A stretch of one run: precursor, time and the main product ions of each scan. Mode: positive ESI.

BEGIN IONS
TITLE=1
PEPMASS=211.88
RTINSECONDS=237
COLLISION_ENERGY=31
193.07 100
149.02 76
194.03 58
179.05 33
183.15 25
195.03 22
166.04 21
180.16 16
181.14 11
105.14 10
165.07 10
169.09 10
150.19 9
175.23 9
177.11 9
168.05 8
167.12 8
151.21 7
137.16 6
111.08 6
109.12 6
184.17 6
123.19 6
70.15 5
185.03 5
182.21 5
121.15 5
152.18 5
153.12 5
133.20 4
125.18 4
141.10 4
176.08 4
155.03 4
147.20 4
161.18 4
END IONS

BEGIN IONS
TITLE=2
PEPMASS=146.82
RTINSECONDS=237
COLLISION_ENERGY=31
128.08 100
129.06 83
86.19 67
100.10 37
85.16 34
118.13 27
115.01 19
101.20 16
119.06 10
103.06 7
102.01 7
114.06 7
110.48 4
104.07 4
131.08 4
130.18 3
73.98 3
87.10 3
71.97 2
88.08 2
105.21 2
57.14 2
116.99 1
75.09 1
116.07 1
END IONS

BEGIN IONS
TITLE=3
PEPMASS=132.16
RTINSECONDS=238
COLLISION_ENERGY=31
86.21 100
END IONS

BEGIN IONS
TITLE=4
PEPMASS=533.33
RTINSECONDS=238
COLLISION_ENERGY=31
516.33 100
273.51 20
295.51 18
502.84 18
480.78 17
515.70 15
229.55 14
251.79 14
221.04 10
339.29 9
264.99 7
177.04 7
524.69 7
243.02 7
317.50 6
251.18 6
471.51 5
207.61 5
309.07 4
449.77 4
427.58 4
199.20 4
353.13 3
472.22 3
405.56 3
493.99 3
458.70 3
397.08 3
361.58 3
383.53 2
300.13 2
221.77 2
239.11 2
286.91 2
318.12 1
462.80 1
END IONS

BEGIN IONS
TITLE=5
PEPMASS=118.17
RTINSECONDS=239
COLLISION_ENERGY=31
72.20 100
END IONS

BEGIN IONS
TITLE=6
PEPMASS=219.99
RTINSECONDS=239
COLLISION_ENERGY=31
203.08 100
202.22 95
201.18 24
126.17 23
173.17 5
191.08 5
187.14 5
188.02 5
189.09 4
175.18 4
174.05 3
192.10 3
205.22 3
184.16 3
127.13 3
176.12 3
177.14 2
163.14 2
161.11 2
158.87 2
219.95 1
204.39 1
121.14 1
193.16 1
133.08 1
160.17 1
135.16 1
185.11 1
164.18 1
83.05 1
END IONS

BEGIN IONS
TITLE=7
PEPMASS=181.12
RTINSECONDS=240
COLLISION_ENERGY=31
134.14 100
133.08 58
148.98 34
135.09 21
163.07 11
162.09 4
160.99 3
123.16 3
164.18 1
136.08 1
153.13 1
105.15 1
END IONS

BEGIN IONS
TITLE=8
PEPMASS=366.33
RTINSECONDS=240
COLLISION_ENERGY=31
320.26 100
321.32 21
264.24 9
293.28 8
322.26 7
305.26 5
292.20 4
246.26 2
229.19 2
231.21 1
323.40 1
265.35 1
294.34 1
249.19 1
306.40 1
END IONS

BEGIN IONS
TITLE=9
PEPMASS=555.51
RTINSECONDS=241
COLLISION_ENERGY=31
538.36 100
251.54 25
502.86 23
273.70 23
524.84 20
221.17 18
229.56 17
295.56 15
537.75 13
317.53 12
177.06 8
243.05 8
265.05 7
207.60 6
494.17 6
309.06 5
353.04 5
516.05 5
199.25 5
472.02 4
449.70 4
383.57 4
493.50 4
273.06 4
361.44 4
296.21 4
397.11 3
427.61 3
480.81 3
529.05 3
282.31 2
252.16 2
339.53 2
294.67 2
471.31 2
344.24 2
END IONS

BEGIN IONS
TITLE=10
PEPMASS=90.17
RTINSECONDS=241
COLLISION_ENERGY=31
72.09 100
61.93 85
60.53 9
58.16 6
59.19 6
73.20 6
57.23 4
62.56 2
75.86 2
90.10 1
END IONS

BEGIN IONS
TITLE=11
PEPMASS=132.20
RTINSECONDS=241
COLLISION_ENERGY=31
86.24 100
END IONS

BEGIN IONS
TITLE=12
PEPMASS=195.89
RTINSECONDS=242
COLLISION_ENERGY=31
163.98 100
163.29 22
177.07 7
178.06 7
150.11 4
135.16 3
134.09 2
151.05 2
167.09 2
154.16 2
181.69 2
149.09 2
179.11 2
137.21 1
133.11 1
89.15 1
END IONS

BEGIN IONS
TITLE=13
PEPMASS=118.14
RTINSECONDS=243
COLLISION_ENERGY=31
72.13 100
END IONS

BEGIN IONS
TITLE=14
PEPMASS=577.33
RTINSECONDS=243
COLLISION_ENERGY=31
560.26 100
546.87 23
251.61 22
273.67 20
524.91 20
229.58 15
221.08 15
295.47 13
265.10 9
207.54 8
317.72 8
243.06 7
177.06 7
515.82 7
339.68 5
309.06 5
538.16 5
361.39 4
296.16 4
502.48 4
199.12 4
397.12 3
471.48 3
427.65 3
317.04 3
441.04 3
404.84 3
480.77 3
493.58 3
283.69 3
282.15 2
344.18 2
230.23 2
326.26 2
449.52 2
353.26 2
END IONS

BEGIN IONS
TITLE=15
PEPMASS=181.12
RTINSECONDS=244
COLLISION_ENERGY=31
134.16 100
133.18 58
149.00 27
135.12 20
163.09 8
132.24 4
162.05 4
160.96 2
123.09 2
164.15 1
END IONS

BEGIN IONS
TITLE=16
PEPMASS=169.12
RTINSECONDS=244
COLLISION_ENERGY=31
150.11 100
151.08 99
136.95 31
141.11 18
123.16 6
152.13 4
109.12 2
107.13 2
140.25 2
124.12 1
125.13 1
133.08 1
95.15 1
END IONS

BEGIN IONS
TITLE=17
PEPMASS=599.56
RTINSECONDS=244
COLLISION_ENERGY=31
582.41 100
546.91 32
568.89 32
251.46 31
273.57 30
581.81 25
295.51 23
229.63 23
221.07 23
317.46 13
243.15 13
537.83 12
264.98 10
309.11 9
177.02 9
353.16 9
339.43 8
207.66 7
493.83 7
405.57 7
199.08 7
397.12 6
515.52 5
471.42 5
283.26 4
560.43 4
316.76 4
272.94 4
449.30 4
427.71 4
480.82 4
326.20 4
361.69 3
426.96 3
282.15 3
294.85 3
END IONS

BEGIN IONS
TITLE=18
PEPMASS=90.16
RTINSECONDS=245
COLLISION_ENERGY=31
72.13 100
62.09 44
61.31 28
60.47 7
58.17 4
73.12 4
90.15 3
57.25 1
58.97 1
END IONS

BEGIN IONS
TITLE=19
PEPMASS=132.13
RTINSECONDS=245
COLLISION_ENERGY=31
86.14 100
END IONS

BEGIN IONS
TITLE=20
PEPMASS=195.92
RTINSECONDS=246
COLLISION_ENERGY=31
163.88 100
151.11 9
178.06 5
177.11 5
134.13 5
135.16 4
167.04 3
150.20 3
168.12 2
152.12 2
179.14 2
137.12 2
133.07 1
154.20 1
161.16 1
153.31 1
136.21 1
139.17 1
END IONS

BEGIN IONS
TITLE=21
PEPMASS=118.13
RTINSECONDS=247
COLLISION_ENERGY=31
72.11 100
END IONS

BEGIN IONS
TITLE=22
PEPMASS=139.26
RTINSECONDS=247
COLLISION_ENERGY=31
69.07 100
121.17 39
83.06 12
95.10 6
97.11 4
107.09 4
139.19 4
70.16 3
93.19 3
111.10 2
57.09 2
81.15 2
122.18 2
END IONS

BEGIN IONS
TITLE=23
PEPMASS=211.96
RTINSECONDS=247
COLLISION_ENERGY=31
195.12 100
193.08 23
194.23 14
119.20 9
151.12 6
160.13 6
148.96 5
179.08 5
183.16 4
166.12 4
175.16 3
165.16 3
147.17 2
180.12 2
184.26 2
181.00 2
167.07 2
169.11 2
150.43 1
168.02 1
152.05 1
155.06 1
120.12 1
164.31 1
161.15 1
END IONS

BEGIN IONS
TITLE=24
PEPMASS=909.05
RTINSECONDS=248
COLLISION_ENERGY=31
840.73 100
834.76 46
795.04 31
637.06 21
538.05 19
738.43 15
707.25 14
739.03 11
693.34 6
708.32 6
579.21 6
541.31 3
842.42 3
891.16 3
739.71 2
835.82 2
723.62 2
624.52 2
829.07 2
671.89 2
690.30 2
670.53 2
824.81 2
539.01 2
638.21 2
722.98 2
844.93 2
795.99 1
714.46 1
542.58 1
689.07 1
840.04 1
628.15 1
825.62 1
720.91 1
827.06 1
END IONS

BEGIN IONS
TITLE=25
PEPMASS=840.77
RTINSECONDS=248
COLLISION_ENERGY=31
538.05 100
637.04 87
707.19 42
628.08 31
828.77 29
693.61 17
579.18 17
723.44 15
753.51 12
624.40 12
690.20 10
708.24 10
615.13 6
823.04 5
762.81 5
541.29 5
684.82 5
829.57 4
689.21 4
815.30 3
670.29 3
561.36 3
562.09 3
694.53 3
714.45 3
538.97 3
738.83 3
739.52 3
673.28 2
580.14 2
558.90 2
826.45 2
788.37 2
489.64 2
669.29 2
592.56 2
END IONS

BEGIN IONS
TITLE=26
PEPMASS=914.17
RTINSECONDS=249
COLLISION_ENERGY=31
896.37 100
895.37 76
787.49 57
845.81 56
881.20 37
897.44 36
832.53 36
833.48 29
868.95 29
846.88 28
899.99 27
855.37 23
815.71 20
807.53 20
798.39 19
860.56 17
893.21 17
796.84 15
818.98 15
702.45 15
883.71 14
899.10 14
839.20 14
816.75 13
879.23 13
836.11 13
840.20 11
844.77 11
849.15 11
484.67 10
803.29 10
725.64 10
763.37 10
813.88 9
898.14 9
736.13 9
END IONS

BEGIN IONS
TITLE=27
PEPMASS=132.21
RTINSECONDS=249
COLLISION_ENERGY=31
86.09 100
END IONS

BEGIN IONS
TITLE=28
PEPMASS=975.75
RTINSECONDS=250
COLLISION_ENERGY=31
636.99 100
826.80 75
906.38 59
538.21 54
898.66 54
627.99 53
964.05 49
920.74 48
960.80 38
941.69 26
891.52 25
943.26 24
925.75 24
937.92 23
954.37 23
952.30 23
900.54 22
957.99 21
948.47 20
946.69 18
892.96 18
956.78 16
945.86 16
763.45 16
847.42 16
953.08 16
613.75 15
936.37 15
868.02 14
933.29 14
860.73 13
778.58 13
814.69 13
892.30 13
961.59 13
951.05 12
END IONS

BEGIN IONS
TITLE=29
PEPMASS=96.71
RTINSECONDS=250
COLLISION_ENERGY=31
79.09 100
69.15 87
55.07 59
67.07 10
68.09 6
END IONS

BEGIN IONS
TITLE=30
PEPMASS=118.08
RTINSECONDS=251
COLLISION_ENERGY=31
72.12 100
END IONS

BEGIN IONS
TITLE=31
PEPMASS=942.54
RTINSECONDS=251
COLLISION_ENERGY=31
806.33 100
876.54 97
914.05 95
796.35 81
930.37 58
873.47 54
909.54 54
898.57 45
851.85 44
881.22 44
926.22 40
856.36 35
877.33 34
893.96 32
874.53 30
745.49 28
852.62 27
814.46 26
902.79 26
523.49 25
797.40 24
910.45 24
770.68 23
916.86 22
914.99 22
927.43 18
774.81 17
928.55 17
925.52 15
503.23 15
891.44 14
905.67 14
822.97 14
897.59 13
826.96 13
811.23 12
END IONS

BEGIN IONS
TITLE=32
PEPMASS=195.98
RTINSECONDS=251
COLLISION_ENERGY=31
164.00 100
163.33 15
134.15 11
178.05 9
177.06 8
135.11 8
150.15 3
179.05 3
151.05 3
167.09 2
161.21 2
133.09 2
154.16 2
181.74 2
149.17 2
136.20 2
137.04 2
168.18 1
89.05 1
153.14 1
END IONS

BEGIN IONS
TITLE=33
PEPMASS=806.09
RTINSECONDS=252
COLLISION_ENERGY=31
762.26 100
578.11 18
724.63 17
631.35 15
634.49 15
745.21 13
744.23 9
574.82 7
721.56 6
746.10 5
720.78 5
756.21 5
707.18 5
753.04 4
756.88 4
789.35 3
747.48 3
722.50 3
622.56 3
683.41 3
763.92 3
684.27 2
579.14 2
555.36 2
735.98 2
765.66 2
690.07 2
767.77 2
719.40 2
751.76 2
787.18 2
632.28 2
788.20 2
701.04 2
750.69 2
791.04 2
END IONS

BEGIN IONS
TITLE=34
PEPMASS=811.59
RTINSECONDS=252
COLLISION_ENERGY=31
745.30 100
746.19 60
494.91 29
799.58 29
795.51 18
791.81 15
793.49 15
713.29 14
794.63 13
797.34 13
537.99 12
594.25 12
681.42 11
671.90 11
753.26 11
643.10 11
792.77 11
802.23 10
769.01 10
680.76 10
675.48 9
749.36 9
790.73 9
768.02 9
652.54 8
723.50 8
781.49 8
715.38 8
765.82 8
639.63 8
721.78 8
777.20 7
782.98 6
739.73 6
748.42 6
775.36 6
END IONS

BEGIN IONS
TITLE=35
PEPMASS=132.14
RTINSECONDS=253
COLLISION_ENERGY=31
86.08 100
END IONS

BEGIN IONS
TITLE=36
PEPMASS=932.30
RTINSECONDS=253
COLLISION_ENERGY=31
864.58 100
858.70 42
738.43 29
636.92 27
538.05 23
707.22 13
739.04 12
794.76 7
637.53 7
708.19 5
795.47 5
759.32 4
865.40 4
693.60 3
579.11 3
880.67 2
660.25 2
690.06 2
867.28 2
660.88 2
807.72 2
689.43 2
851.56 2
866.23 1
906.55 1
811.45 1
914.21 1
860.90 1
798.81 1
859.71 1
832.35 1
910.00 1
670.35 1
852.32 1
END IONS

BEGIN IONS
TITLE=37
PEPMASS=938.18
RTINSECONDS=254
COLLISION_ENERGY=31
920.99 100
805.51 94
811.01 66
900.69 64
919.08 62
839.45 47
922.08 46
916.01 44
919.81 42
770.64 38
840.47 38
778.27 36
918.30 36
895.16 32
595.37 29
742.20 27
907.31 27
394.19 26
928.23 25
875.44 24
804.39 23
774.61 22
611.40 21
546.22 20
923.76 20
399.12 20
853.75 20
582.56 19
621.34 19
673.48 19
393.46 19
584.25 18
450.52 18
807.48 18
892.72 18
865.72 18
END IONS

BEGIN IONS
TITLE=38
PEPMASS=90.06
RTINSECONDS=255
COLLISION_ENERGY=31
72.02 100
62.10 46
61.36 27
58.01 4
57.14 3
73.09 3
90.20 2
59.90 2
END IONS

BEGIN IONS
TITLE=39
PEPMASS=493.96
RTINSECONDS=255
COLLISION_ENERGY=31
482.36 100
335.08 3
251.63 3
320.53 2
273.47 2
291.03 2
473.29 2
221.19 2
476.33 2
295.55 2
364.33 2
229.50 2
329.35 1
305.87 1
243.17 1
349.62 1
483.71 1
300.22 1
344.25 1
475.22 1
285.53 1
458.60 1
END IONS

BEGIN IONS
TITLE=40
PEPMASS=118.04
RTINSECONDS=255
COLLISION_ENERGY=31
72.09 100
85.06 1
100.07 1
END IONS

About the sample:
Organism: Rattus norvegicus
MS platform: Thermo Q Exactive Orbitrap
This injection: method: positive mode, reversed phase C18-PFP; material: brain tissue; chromatography: Reversed phase; ACE Excel 2 C18-PFP (100 x 2.1mm, 2um)
Project: Cocaine administration and withdrawal
Accession: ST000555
